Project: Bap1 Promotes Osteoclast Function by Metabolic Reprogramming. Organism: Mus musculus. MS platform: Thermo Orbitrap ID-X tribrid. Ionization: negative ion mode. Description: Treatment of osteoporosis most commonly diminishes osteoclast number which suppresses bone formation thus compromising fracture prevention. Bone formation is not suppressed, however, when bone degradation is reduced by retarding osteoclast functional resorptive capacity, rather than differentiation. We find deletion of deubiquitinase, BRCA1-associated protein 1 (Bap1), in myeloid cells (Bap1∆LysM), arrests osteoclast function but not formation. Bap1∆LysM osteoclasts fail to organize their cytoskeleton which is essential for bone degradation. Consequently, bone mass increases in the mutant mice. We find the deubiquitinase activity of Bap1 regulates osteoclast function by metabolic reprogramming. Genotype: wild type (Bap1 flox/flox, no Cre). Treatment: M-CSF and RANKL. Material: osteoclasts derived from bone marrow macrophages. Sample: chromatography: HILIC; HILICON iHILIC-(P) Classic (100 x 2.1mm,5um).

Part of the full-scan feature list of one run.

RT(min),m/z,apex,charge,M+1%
5.13,110.989,1.3e4,-,-
5.13,514.919,5.6e3,-,-
5.13,527.223,4.5e3,-,-
5.13,436.892,4.4e3,-,-
5.13,472.250,4.0e3,-,-
5.13,540.313,3.8e3,-,-
5.13,336.975,3.7e3,-,-
5.13,118.951,3.5e3,-,-
5.13,196.029,3.3e3,-,-
5.13,111.021,2.7e3,-,-
5.13,387.237,2.5e3,-,-
5.13,111.000,2.4e3,-,-
5.13,284.942,2.4e3,-,-
5.13,454.949,2.4e3,-,-
5.13,110.636,2.1e3,-,-
5.13,110.998,2.0e3,-,-
5.16,210.911,3.5e4,-,-
5.16,244.960,2.3e4,-,-
5.16,468.943,9.8e3,-,-
5.16,356.951,7.9e3,-,-
5.16,178.884,7.7e3,-,-
5.16,132.967,6.6e3,-,-
5.16,154.992,4.9e3,-,-
5.16,197.895,4.4e3,-,-
5.16,165.034,4.2e3,-,-
5.16,212.934,3.8e3,-,-
5.16,194.901,2.2e3,-,-
5.16,208.916,1.8e3,-,-
5.19,470.907,3.1e4,-,-
5.19,222.984,1.5e4,-,-
5.19,164.039,1.2e4,-,-
5.19,468.947,1.1e4,-,-
5.19,222.971,1.1e4,-,-
5.19,222.983,1.1e4,-,-
5.19,85.029,9.5e3,-,-
5.19,222.986,8.2e3,-,-
5.19,110.994,7.2e3,-,-
5.19,356.953,7.2e3,-,-
5.19,78.961,6.5e3,-,-
5.19,146.962,5.4e3,-,-
